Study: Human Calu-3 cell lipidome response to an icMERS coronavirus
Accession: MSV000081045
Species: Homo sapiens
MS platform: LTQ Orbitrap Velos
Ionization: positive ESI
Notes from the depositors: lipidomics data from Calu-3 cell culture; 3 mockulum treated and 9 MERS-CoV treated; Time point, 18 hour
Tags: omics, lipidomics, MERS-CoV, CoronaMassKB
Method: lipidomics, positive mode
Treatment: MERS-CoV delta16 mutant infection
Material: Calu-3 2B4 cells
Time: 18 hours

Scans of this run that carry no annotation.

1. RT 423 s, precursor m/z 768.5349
376.4049; 39.5
392.4327; 23.6
393.3954; 100.0
465.2621; 49.1
485.1313; 30.8
670.5635; 74.7
683.4302; 22.4
709.2203; 33.4
750.4395; 37.7
751.4449; 61.7

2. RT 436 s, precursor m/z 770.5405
395.3348; 69.6
487.3817; 28.4
608.2637; 25.5
668.5161; 39.0
673.5002; 27.7
685.3310; 60.1
686.2777; 36.4
726.9448; 49.9
753.3817; 100.0
756.2130; 28.3

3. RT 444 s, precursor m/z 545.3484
170.1414; 84.7
376.2252; 100.0
429.3496; 54.9
457.3682; 33.8
469.4564; 22.4
471.3409; 54.2
485.2375; 62.0
487.2059; 41.7
488.0583; 21.6
527.5013; 54.9

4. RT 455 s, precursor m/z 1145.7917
373.9182; 18.5
657.5870; 18.0
678.7255; 20.1
805.9905; 46.6
964.5157; 22.2
986.1830; 19.0
1061.1638; 51.3
1085.6204; 31.4
1101.8083; 40.0
1127.8862; 100.0

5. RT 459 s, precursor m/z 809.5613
433.2676; 15.1
434.2760; 100.0
582.2986; 7.5
712.6591; 11.1
724.3621; 19.8
749.3960; 8.6
750.5349; 9.0
779.3862; 6.9
790.9880; 11.6
792.1921; 14.5

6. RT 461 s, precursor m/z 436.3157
316.3028; 3.8
334.2016; 5.0
351.2361; 4.4
376.2384; 38.1
377.2383; 100.0
378.2688; 36.8
400.3061; 5.2
417.3048; 10.8
418.3821; 27.1
419.2631; 21.2

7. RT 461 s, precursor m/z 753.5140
376.2590; 60.6
377.2619; 100.0
378.2648; 61.3

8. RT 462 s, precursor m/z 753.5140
376.2666; 59.5
377.2634; 100.0
378.2516; 62.5

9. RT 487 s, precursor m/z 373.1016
283.3033; 27.4
313.2820; 29.1
315.1977; 25.1
329.2193; 22.1
334.3555; 21.8
335.4119; 32.0
344.4172; 19.1
355.2568; 100.0
356.2441; 47.6
357.1764; 60.9

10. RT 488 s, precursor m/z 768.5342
376.3472; 77.5
393.3428; 100.0
398.2750; 4.4
486.2130; 5.8
670.7925; 24.6
712.4646; 5.3
746.6539; 6.5
749.8563; 14.4
750.8904; 7.8
751.6133; 79.1

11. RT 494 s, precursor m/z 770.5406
377.2902; 36.1
394.3345; 49.7
395.2253; 34.7
487.1649; 23.4
631.5168; 32.6
685.2535; 40.6
727.4755; 33.6
739.5784; 27.0
752.3983; 64.9
753.4946; 100.0

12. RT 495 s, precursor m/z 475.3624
100.1117; 46.1
376.2589; 100.0
475.3633; 17.9

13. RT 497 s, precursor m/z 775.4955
398.2410; 59.6
399.2438; 100.0
400.2464; 56.5

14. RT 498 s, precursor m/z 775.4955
398.2705; 57.7
399.2836; 100.0
400.2648; 59.7

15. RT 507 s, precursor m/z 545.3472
170.1449; 33.3
376.3602; 58.5
413.4305; 31.6
457.4084; 16.6
460.1681; 17.4
471.5072; 29.9
485.4104; 100.0
487.4123; 31.6
527.2922; 48.0
528.3218; 29.7

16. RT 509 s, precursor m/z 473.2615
97.0756; 65.7
334.9054; 9.8
355.2464; 12.8
361.1556; 12.1
361.2199; 8.5
370.2165; 9.8
374.2429; 100.0
413.2874; 11.3
417.2219; 15.1
461.3436; 9.8

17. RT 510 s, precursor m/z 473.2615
371.2564; 19.8
374.2326; 100.0
388.4774; 14.5
413.2629; 20.4
415.3650; 26.3
417.2957; 31.6
441.4234; 15.1
454.2910; 21.4
455.3236; 83.3
456.1598; 69.6

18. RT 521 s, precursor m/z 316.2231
206.0879; 16.5
246.2201; 4.6
256.2056; 4.0
274.2300; 4.5
280.2611; 11.7
281.2761; 9.6
289.1733; 6.7
297.3491; 4.0
298.2636; 100.0
299.2143; 28.8

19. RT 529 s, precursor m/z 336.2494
208.1058; 4.4
224.1501; 7.4
252.1857; 18.3
300.3229; 5.0
318.2236; 100.0
319.2502; 11.6

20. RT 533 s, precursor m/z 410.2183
156.0558; 3.1
254.2054; 3.0
327.0987; 4.2
336.2807; 3.4
374.4059; 1.6
391.2978; 2.8
392.2278; 11.3
393.2152; 4.2
395.3369; 2.6
410.2237; 100.0

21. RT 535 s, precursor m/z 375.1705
263.0615; 4.4
319.1497; 100.0

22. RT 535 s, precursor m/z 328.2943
105.0332; 38.6
149.0595; 43.4
150.0625; 23.0
179.1034; 50.2
180.1083; 40.2
205.0859; 63.1
206.0892; 100.0
226.8859; 21.8
240.1647; 24.8
310.1526; 68.1

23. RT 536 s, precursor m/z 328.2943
179.1339; 10.0
202.1252; 9.4
205.0329; 29.9
206.0434; 24.6
240.1851; 11.6
252.9343; 29.7
292.2341; 15.2
293.1543; 17.5
310.2132; 100.0
311.2459; 65.5

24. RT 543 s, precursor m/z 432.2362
98.9839; 18.8
133.0854; 9.5
208.9525; 4.4
210.9499; 5.8
319.1078; 15.8
320.1117; 26.8
331.1298; 35.5
375.1722; 18.7
376.1751; 100.0
387.1926; 30.3

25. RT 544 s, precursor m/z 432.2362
279.1764; 3.9
320.9894; 9.6
374.1763; 3.0
375.2594; 17.4
376.2089; 100.0
377.1208; 11.2
387.2061; 28.5
397.3133; 3.1
414.1814; 8.4
415.2733; 36.3

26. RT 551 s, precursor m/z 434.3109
147.1161; 14.9
164.9196; 11.8
244.9974; 46.0
321.0277; 12.2
350.2429; 28.4
376.2589; 100.0
377.0917; 25.9
378.0919; 9.4
416.2878; 21.6
434.3150; 33.8

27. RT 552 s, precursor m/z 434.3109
320.9711; 18.0
350.3181; 9.9
374.2866; 17.5
375.4017; 9.8
376.2788; 69.1
377.2878; 19.1
378.2571; 17.3
416.3055; 100.0
417.3797; 26.1
425.5182; 10.9

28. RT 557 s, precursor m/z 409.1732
321.2793; 7.7
327.1956; 7.3
335.3474; 7.4
336.2738; 8.4
349.2535; 13.2
390.4330; 18.2
391.3483; 50.2
392.3319; 56.1
393.4256; 20.7
394.3600; 100.0

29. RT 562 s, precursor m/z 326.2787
149.0764; 12.0
205.0397; 41.6
249.1418; 11.2
250.9903; 19.3
265.9091; 12.6
290.2777; 14.9
291.2161; 10.8
294.1906; 13.9
308.1796; 100.0
309.2070; 53.0

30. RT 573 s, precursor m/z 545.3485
110.9120; 23.6
128.9538; 24.5
164.9204; 24.5
215.0304; 20.7
413.2875; 39.3
471.3290; 36.3
485.3438; 100.0
509.4571; 23.1
511.2771; 34.5
536.4142; 22.3

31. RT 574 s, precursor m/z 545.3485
413.3599; 36.9
451.3086; 12.7
469.3100; 32.6
471.4572; 23.7
485.3320; 100.0
487.3523; 42.7
510.1976; 24.9
511.4324; 16.3
527.2388; 82.5
528.2972; 42.6

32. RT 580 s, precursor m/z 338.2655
217.1601; 6.0
269.2202; 12.3
278.3140; 12.4
280.2517; 6.1
292.3248; 8.0
302.7973; 7.9
306.2363; 8.4
310.2998; 8.7
320.3145; 100.0
321.3308; 32.6

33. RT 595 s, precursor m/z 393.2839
207.1128; 3.2
208.1157; 4.0
308.1965; 33.8
309.1995; 100.0
337.0234; 7.9
375.2465; 53.7

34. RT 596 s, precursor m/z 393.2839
308.2049; 4.3
309.1911; 12.7
374.3232; 4.2
375.2706; 100.0
376.2579; 55.3

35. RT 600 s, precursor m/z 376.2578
209.0466; 11.5
291.1924; 6.1
292.1591; 15.8
293.1598; 100.0
302.1736; 58.6
319.0766; 41.2
320.1008; 59.4
357.3422; 6.4
358.2327; 81.7
359.1475; 6.0

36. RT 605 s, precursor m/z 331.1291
82.9636; 9.5
100.9906; 4.2
174.9172; 57.6
180.9517; 5.3
226.9840; 8.8
230.9812; 39.8
270.1684; 4.4
271.2100; 4.6
275.0129; 100.0
313.1535; 13.8

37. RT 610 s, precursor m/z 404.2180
97.0613; 19.9
97.0664; 15.5
149.0588; 18.5
182.1242; 22.0
233.1167; 100.0
320.1617; 31.9
320.1940; 49.7
349.0590; 39.6
356.6696; 19.9

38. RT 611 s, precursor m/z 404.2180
233.1420; 20.7
318.1942; 20.4
320.2031; 27.1
332.1848; 27.0
341.2859; 16.2
344.2495; 23.8
368.3030; 15.5
376.3337; 19.9
386.3386; 100.0
387.2765; 45.8

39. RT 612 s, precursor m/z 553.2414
393.3774; 4.3
463.4427; 3.5
493.3885; 5.8
495.2032; 100.0
508.9956; 8.2
535.2631; 20.7

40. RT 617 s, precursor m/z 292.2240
149.0085; 4.3
156.0266; 8.8
166.0758; 5.4
170.0580; 8.6
194.1481; 4.3
208.1617; 4.0
257.1614; 14.2
274.1998; 34.5
275.1610; 100.0
292.2258; 7.0

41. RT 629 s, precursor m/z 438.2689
291.1893; 5.5
308.1957; 30.2
309.1994; 62.3
318.2404; 7.3
374.2427; 6.6
375.2466; 49.8
392.2488; 8.8
393.2567; 100.0
410.2787; 11.0
438.2678; 44.9

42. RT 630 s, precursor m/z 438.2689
318.3386; 6.5
378.3381; 3.9
392.2463; 16.4
393.2789; 84.6
420.4424; 19.9
421.2412; 100.0

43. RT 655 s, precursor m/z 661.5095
474.3976; 18.8
522.3944; 100.0
549.3808; 5.9
587.4813; 5.9
643.5305; 63.8

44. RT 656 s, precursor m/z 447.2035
289.0991; 3.1
297.0560; 3.8
335.1154; 3.4
353.1650; 68.6
391.1343; 100.0
429.1862; 3.7
431.1310; 4.6

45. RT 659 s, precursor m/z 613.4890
318.2046; 100.0
357.1124; 21.7
460.4088; 22.2
540.5844; 30.6
553.0216; 20.3
555.5282; 18.5
595.3472; 31.2
596.3621; 44.2
598.6037; 28.3
613.4962; 92.3

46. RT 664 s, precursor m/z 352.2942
152.0406; 12.0
194.1677; 11.9
210.1429; 15.4
270.2482; 26.0
294.2803; 31.1
296.2976; 16.5
316.2506; 43.0
317.3277; 12.8
334.2187; 97.5
335.2351; 100.0

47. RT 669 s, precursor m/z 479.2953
128.9538; 21.7
197.0987; 12.5
217.9292; 12.2
248.1279; 12.4
248.8138; 13.5
325.2729; 19.2
367.2690; 100.0
374.2456; 21.2
392.2506; 21.3
464.7554; 12.4

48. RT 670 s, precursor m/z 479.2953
318.2622; 14.5
367.2663; 44.1
392.1656; 38.0
394.1085; 14.7
419.3002; 24.1
421.2987; 15.9
422.3536; 13.7
460.5137; 14.2
461.3185; 100.0
462.2318; 50.0

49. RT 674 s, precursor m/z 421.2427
319.1661; 100.0
320.2411; 4.1
337.1794; 19.1
361.2805; 4.1
363.2930; 3.5
375.2313; 9.6
376.2762; 72.1
403.2538; 16.4
404.3192; 4.8

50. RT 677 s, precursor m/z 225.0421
105.0783; 38.4
123.0790; 12.9
137.0143; 13.9
151.1050; 15.6
165.1572; 12.8
179.1790; 13.7
189.1877; 18.1
207.1436; 100.0
208.1840; 16.0
208.9876; 97.1

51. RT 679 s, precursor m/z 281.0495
165.1212; 3.6
179.1230; 3.0
184.1408; 3.6
245.2677; 39.6
246.2424; 14.5
262.2752; 7.7
263.2584; 100.0
264.2574; 35.4

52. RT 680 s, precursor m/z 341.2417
114.0542; 6.8
127.9785; 6.6
182.0291; 19.0
219.0725; 31.5
269.1361; 9.4
278.1895; 11.0
293.2375; 37.1
294.2274; 5.3
323.2735; 23.4
324.2297; 100.0

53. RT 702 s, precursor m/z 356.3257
149.0597; 100.0
150.0631; 41.3
174.0083; 26.6
178.0934; 35.0
267.9997; 58.1
279.0293; 28.7
286.0106; 71.9
318.2383; 66.4
341.6925; 30.4

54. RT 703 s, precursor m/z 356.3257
189.1040; 10.2
190.1033; 11.5
234.1446; 15.7
255.1430; 18.0
256.2025; 11.0
269.0275; 8.4
300.3390; 21.0
318.2099; 30.8
338.2163; 100.0
339.2806; 47.7

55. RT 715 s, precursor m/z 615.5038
318.2333; 36.7
319.2307; 19.7
320.3223; 93.6
502.6615; 38.8
503.4865; 26.1
555.1984; 28.5
557.4159; 28.1
597.4880; 67.3
598.4611; 100.0
599.5633; 45.8

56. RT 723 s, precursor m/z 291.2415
151.0343; 4.5
169.0415; 50.3
203.0591; 13.3
215.2191; 6.1
217.1723; 5.4
235.0619; 17.8
249.1590; 100.0
259.1313; 22.0
273.1628; 39.5
274.1516; 18.3

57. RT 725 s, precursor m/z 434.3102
171.1132; 17.3
320.9923; 15.4
322.9527; 26.2
349.2122; 12.4
350.1772; 12.3
374.2785; 22.3
376.3716; 100.0
377.3009; 15.0
416.3348; 72.6
417.3047; 66.7

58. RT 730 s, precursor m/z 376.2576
209.2290; 11.0
292.1835; 100.0
293.1559; 89.3
302.2739; 42.8
306.2314; 14.2
318.3391; 26.8
319.1459; 16.7
320.1842; 62.9
358.2681; 64.9
359.2285; 25.3

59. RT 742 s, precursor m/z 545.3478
301.1155; 25.5
460.0981; 19.4
484.3966; 17.4
485.2589; 31.7
487.5001; 27.1
489.1075; 33.9
510.4155; 35.7
526.8639; 32.2
527.5911; 100.0
528.4991; 17.4

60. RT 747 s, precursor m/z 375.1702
263.0464; 58.2
319.1087; 100.0
375.1714; 43.0

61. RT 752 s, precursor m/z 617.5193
320.3145; 100.0
532.4044; 25.6
533.3338; 7.6
545.4970; 14.0
557.3866; 13.2
558.2778; 9.3
559.4942; 30.8
574.4588; 8.7
599.3717; 48.1
600.4791; 41.4

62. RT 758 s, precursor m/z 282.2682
246.2278; 9.5
247.2328; 38.7
264.2737; 24.0
265.2690; 100.0

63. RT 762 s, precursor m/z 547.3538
361.3290; 12.0
362.2487; 70.5
462.1946; 9.3
471.3323; 9.2
487.4020; 100.0
488.5639; 17.8
489.4020; 26.4
529.3813; 34.4
530.3921; 26.9
538.6860; 21.1

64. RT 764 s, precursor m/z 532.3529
319.1086; 3.8
375.1713; 100.0
431.2334; 85.8
487.2965; 30.0
532.3507; 5.6

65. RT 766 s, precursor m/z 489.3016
320.1126; 7.0
321.1150; 6.2
375.1718; 12.0
376.1749; 61.9
377.1777; 100.0
432.2372; 9.4
433.2404; 40.2

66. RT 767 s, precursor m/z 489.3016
376.1919; 8.5
377.1857; 13.3
431.3243; 3.7
432.3017; 32.9
433.2506; 100.0

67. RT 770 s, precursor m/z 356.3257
149.0594; 23.0
150.0627; 12.3
233.1172; 21.3
234.1209; 30.9
267.9985; 9.2
282.1332; 7.8
286.0098; 12.6
310.1887; 18.3
318.2396; 100.0
320.2454; 7.5

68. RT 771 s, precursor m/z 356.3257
233.1557; 18.0
234.1350; 48.7
255.1812; 10.9
268.0518; 13.9
284.3476; 18.1
310.2781; 26.6
313.2035; 10.4
318.2313; 100.0
338.2794; 85.4
339.2662; 32.0

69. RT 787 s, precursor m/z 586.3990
194.9692; 13.4
431.3229; 14.7
487.2610; 47.0
526.2303; 38.3
528.3508; 7.7
545.3223; 8.2
551.4642; 8.1
568.4780; 26.7
569.3083; 100.0
570.6011; 11.1

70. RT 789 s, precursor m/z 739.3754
253.0632; 21.1
424.1279; 14.3
442.2504; 36.0
540.1909; 12.1
545.4081; 100.0
641.5886; 20.9
659.4368; 12.1
679.3531; 18.4
704.5052; 16.6
721.4620; 78.9

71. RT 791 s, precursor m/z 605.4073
265.2471; 6.2
509.4199; 5.6
546.4915; 17.2
547.4211; 100.0
587.6265; 3.6

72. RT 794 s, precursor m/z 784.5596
280.2500; 80.2
296.2822; 68.0
297.2516; 67.6
298.2227; 100.0
487.2878; 60.1
599.5291; 22.2
724.5931; 44.2
740.0714; 26.2
766.6498; 73.7
767.5351; 69.6

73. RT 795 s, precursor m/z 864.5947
509.3073; 34.7
531.3963; 46.9
567.3767; 100.0
679.6765; 81.6
763.5807; 36.9
777.6721; 38.2
806.5843; 68.0
846.5748; 45.9
847.7078; 45.8
864.5940; 69.2

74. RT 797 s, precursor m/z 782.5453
261.3236; 3.9
278.3444; 5.7
279.2343; 10.1
296.2543; 100.0
487.3576; 4.9
764.1805; 4.1
764.8895; 13.9

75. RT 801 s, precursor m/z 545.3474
237.0905; 21.6
300.7296; 27.4
313.1021; 21.2
339.1912; 22.5
427.2965; 22.8
483.2551; 35.6
484.0607; 22.4
487.5745; 28.4
500.3849; 34.2
527.2834; 100.0

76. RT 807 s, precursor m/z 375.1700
263.0466; 45.6
319.1091; 100.0
375.1719; 58.9

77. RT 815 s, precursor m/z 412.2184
257.0896; 4.6
313.1521; 19.6
355.1497; 100.0
356.1577; 67.1
369.2147; 3.2
412.2201; 46.3

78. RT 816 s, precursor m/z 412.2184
313.1483; 8.7
355.1590; 36.1
356.1647; 100.0
357.1396; 3.1
369.2372; 13.2
394.3088; 3.2

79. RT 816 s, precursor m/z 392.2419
222.1226; 6.8
223.1259; 6.3
306.1807; 31.4
307.1840; 100.0
308.1864; 77.5
374.2424; 6.3
392.2449; 14.9

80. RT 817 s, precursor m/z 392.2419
289.1996; 4.8
290.1903; 7.3
306.2417; 29.2
307.2227; 100.0
308.1907; 60.3
309.1710; 5.3
363.2986; 5.6
374.2857; 59.9

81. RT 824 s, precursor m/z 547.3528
250.0681; 4.1
362.4361; 7.1
406.6747; 5.3
487.3045; 100.0
488.3354; 11.4
489.4451; 6.0
525.4278; 4.3
529.4108; 38.1
530.3967; 20.9
538.5012; 22.8

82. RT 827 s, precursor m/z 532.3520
195.0027; 30.7
339.2892; 14.4
375.1717; 43.1
376.1751; 91.9
431.2337; 23.0
432.2372; 100.0
487.3023; 3.5
488.2999; 42.2

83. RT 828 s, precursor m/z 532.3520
431.2609; 7.3
432.2531; 21.0
487.3871; 13.8
488.3092; 100.0
516.4369; 5.4

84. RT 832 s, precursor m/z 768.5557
319.1093; 8.2
320.1128; 7.0
375.1716; 60.3
376.1748; 100.0
377.1777; 45.7
431.2327; 17.2
432.2369; 39.8
433.2401; 27.7
488.3014; 4.3
489.3004; 4.2

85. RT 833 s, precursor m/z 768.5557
280.2499; 3.2
375.2518; 3.8
376.1800; 7.8
377.1834; 4.0
431.3127; 12.5
432.2704; 26.5
433.2475; 15.8
487.4352; 35.3
488.3708; 100.0
489.3567; 89.2

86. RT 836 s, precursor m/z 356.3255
233.1148; 13.0
234.0335; 20.5
283.2631; 13.5
284.2349; 43.0
300.2299; 19.5
313.1618; 37.7
318.3924; 11.3
320.2297; 18.4
338.2358; 100.0
339.1556; 20.9

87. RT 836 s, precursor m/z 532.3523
319.1090; 13.5
375.1719; 100.0
431.2340; 24.7
487.2969; 3.4

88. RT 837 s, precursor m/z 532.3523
431.2197; 22.3
487.2673; 100.0
515.3383; 3.1

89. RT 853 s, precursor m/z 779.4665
583.4332; 37.9
605.7579; 34.0
617.6610; 51.6
621.5262; 41.3
694.3809; 56.7
721.3032; 83.0
735.0956; 43.6
736.1363; 39.9
761.5510; 100.0
762.6669; 75.9

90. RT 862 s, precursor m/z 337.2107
177.1023; 12.3
191.1336; 11.2
195.1239; 7.5
206.0720; 13.9
207.1505; 23.1
209.1132; 10.2
251.1280; 7.8
281.0852; 21.0
301.1811; 30.2
319.2362; 100.0

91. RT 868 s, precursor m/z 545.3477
266.2170; 28.7
446.8551; 17.9
464.2274; 19.0
484.2549; 32.2
485.3277; 18.6
487.4164; 17.6
501.2193; 18.1
510.3485; 20.6
527.5906; 100.0
528.4859; 43.9

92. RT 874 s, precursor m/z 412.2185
257.0894; 3.9
313.1521; 22.1
355.1497; 100.0
356.1577; 78.9
369.2145; 4.7
412.2200; 80.4

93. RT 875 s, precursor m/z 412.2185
313.1942; 8.5
355.2474; 35.4
356.2242; 100.0
369.2649; 13.3

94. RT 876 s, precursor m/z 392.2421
306.1806; 29.4
307.1840; 100.0
308.1866; 67.1
392.2447; 48.1

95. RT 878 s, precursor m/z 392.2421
306.1849; 31.1
307.1646; 100.0
308.1310; 49.1
309.1070; 5.4
363.2468; 5.5
374.2248; 7.2

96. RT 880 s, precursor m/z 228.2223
129.1072; 3.0
191.1876; 5.3
192.1281; 11.0
193.1374; 48.1
210.1744; 20.8
211.1576; 100.0

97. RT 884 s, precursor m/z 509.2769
284.0827; 3.3
296.3255; 0.9
449.3693; 1.8
451.3198; 2.2
453.2119; 22.5
454.2927; 3.3
490.5306; 1.1
491.4568; 4.5
492.2546; 0.8
509.2837; 100.0

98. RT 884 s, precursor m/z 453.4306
95.0856; 20.1
128.9530; 51.8
149.0590; 34.3
164.9201; 23.4
181.0846; 24.6
195.0984; 20.9
312.2608; 100.0
379.2776; 39.1
397.1574; 22.0
435.3905; 30.7

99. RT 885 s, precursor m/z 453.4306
226.1534; 56.2
227.1846; 100.0
228.1837; 60.4
312.3268; 38.4
321.3477; 7.2
379.3483; 13.9
393.4184; 16.7
395.2125; 14.3
435.3358; 62.5
436.4047; 15.2

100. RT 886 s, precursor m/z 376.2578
293.1646; 10.2
302.2293; 6.3
319.1429; 25.9
320.1153; 100.0
321.1072; 5.6
358.2640; 16.9
359.3033; 5.5
